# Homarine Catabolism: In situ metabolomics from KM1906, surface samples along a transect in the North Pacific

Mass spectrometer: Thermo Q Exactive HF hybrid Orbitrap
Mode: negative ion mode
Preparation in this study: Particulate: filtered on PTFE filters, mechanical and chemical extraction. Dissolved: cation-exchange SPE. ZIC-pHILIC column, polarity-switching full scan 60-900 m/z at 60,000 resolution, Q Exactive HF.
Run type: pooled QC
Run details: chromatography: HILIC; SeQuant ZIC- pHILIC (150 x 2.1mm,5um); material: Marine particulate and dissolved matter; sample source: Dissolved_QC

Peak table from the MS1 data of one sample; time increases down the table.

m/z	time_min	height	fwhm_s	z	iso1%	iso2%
99.008	0.30	5.2e4	9	-	-	-
239.140	0.33	1.3e5	67	-	-	-
125.035	0.33	4.0e4	6	-	-	-
135.970	0.34	1.4e5	33	-	-	-
138.909	0.34	6.1e4	18	-	-	-
312.172	0.34	6.1e4	21	-	-	-
122.024	0.34	5.3e4	11	-	-	-
129.018	0.34	4.3e4	10	-	-	-
227.357	0.36	7.5e4	13	-	-	-
170.996	0.36	4.6e4	12	-	-	-
113.060	0.37	6.2e4	13	-	-	-
152.034	0.39	5.0e4	11	-	-	-
68.013	0.41	2.0e5	4	-	-	-
82.029	0.41	1.9e5	8	-	-	-
92.024	0.41	1.9e5	6	-	-	-
136.051	0.41	1.3e5	6	-	-	-
150.066	0.41	1.2e5	9	-	-	-
81.045	0.41	1.2e5	8	-	-	-
111.055	0.41	1.1e5	10	-	-	-
95.024	0.41	1.0e5	6	-	-	-
114.019	0.41	1.0e5	23	-	-	-
111.019	0.41	9.4e4	5	-	-	-
157.051	0.41	9.0e4	12	-	-	-
138.066	0.41	8.6e4	6	-	-	-
107.024	0.41	6.8e4	18	-	-	-
257.239	0.42	5.1e4	16	-	-	-
188.093	0.44	5.6e4	8	-	-	-
136.942	0.44	4.9e4	11	-	-	-
276.932	0.47	5.0e4	12	-	-	-
265.157	0.50	6.2e4	79	-	-	-
61.017	0.51	1.7e5	9	-	-	-
212.235	0.51	7.0e4	6	-	-	-
63.991	0.54	5.6e4	6	-	-	-
187.097	0.58	1.9e5	87	-	-	-
61.116	0.58	4.3e4	8	-	-	-
123.442	0.58	3.9e4	10	-	-	-
227.347	0.59	6.9e4	5	-	-	-
120.056	0.61	1.2e5	16	-	-	-
93.044	0.61	8.0e4	37	-	-	-
152.035	0.61	5.9e4	5	-	-	-
63.999	0.62	1.1e5	87	-	-	-
122.071	0.62	5.0e4	13	-	-	-
95.975	0.64	1.1e5	37	-	-	-
72.008	0.64	7.3e4	14	-	-	-
81.045	0.64	7.3e4	25	-	-	-
92.024	0.66	1.4e5	6	-	-	-
105.045	0.66	1.2e5	16	-	-	-
163.062	0.66	1.1e5	15	-	-	-
130.040	0.66	1.1e5	10	-	-	-
121.051	0.66	9.6e4	24	-	-	-
124.051	0.66	7.2e4	9	-	-	-
122.035	0.66	5.5e4	9	-	-	-
215.083	0.67	4.2e4	12	-	-	-
199.007	0.70	7.5e4	68	-	-	-
215.009	0.70	7.0e4	61	-	-	-
141.937	0.72	6.0e4	36	-	-	-
212.240	0.72	4.4e4	6	-	-	-
91.029	0.73	2.4e5	6	-	-	-
82.040	0.73	2.4e5	6	-	-	-
132.056	0.73	2.1e5	9	-	-	-
145.051	0.73	1.9e5	4	-	-	-
68.013	0.73	1.7e5	6	-	-	-
123.055	0.73	1.5e5	5	-	-	-
65.997	0.73	1.4e5	10	-	-	-
134.035	0.73	1.3e5	9	-	-	-
136.051	0.73	1.2e5	15	-	-	-
111.055	0.73	1.0e5	8	-	-	-
148.051	0.73	8.3e4	4	-	-	-
100.039	0.73	7.8e4	10	-	-	-
312.172	0.73	6.3e4	6	-	-	-
99.019	0.73	5.6e4	14	-	-	-
122.071	0.73	4.1e4	6	-	-	-
212.133	0.75	1.2e5	23	-	-	-
165.040	0.75	5.7e4	40	-	-	-
170.996	0.75	4.5e4	10	-	-	-
292.892	0.77	5.8e4	8	-	-	-
158.016	0.77	4.8e4	13	-	-	-
155.946	0.77	4.8e4	8	-	-	-
206.046	0.77	4.5e4	18	-	-	-
110.035	0.78	6.1e4	8	-	-	-
215.083	0.78	5.7e4	6	-	-	-
227.339	0.80	6.9e4	13	-	-	-
212.017	0.81	1.0e5	22	-	-	-
212.235	0.81	4.3e4	6	-	-	-
127.075	0.83	4.6e4	27	-	-	-
71.013	0.86	7.9e4	45	-	-	-
164.035	0.86	5.5e4	21	-	-	-
61.116	0.86	4.5e4	7	-	-	-
258.921	0.88	1.7e5	87	-	-	-
166.957	0.88	3.9e4	13	-	-	-
236.124	0.89	4.4e4	11	-	-	-
167.057	0.92	9.7e4	69	-	-	-
122.071	0.94	5.5e4	23	-	-	-
103.998	0.94	4.3e4	57	-	-	-
169.098	0.95	8.2e4	83	-	-	-
72.008	0.95	4.5e4	10	-	-	-
173.957	0.97	1.1e5	68	-	-	-
188.939	0.98	6.7e4	66	-	-	-
283.630	0.98	4.6e4	11	-	-	-
123.901	1.02	1.7e5	76	-	-	-
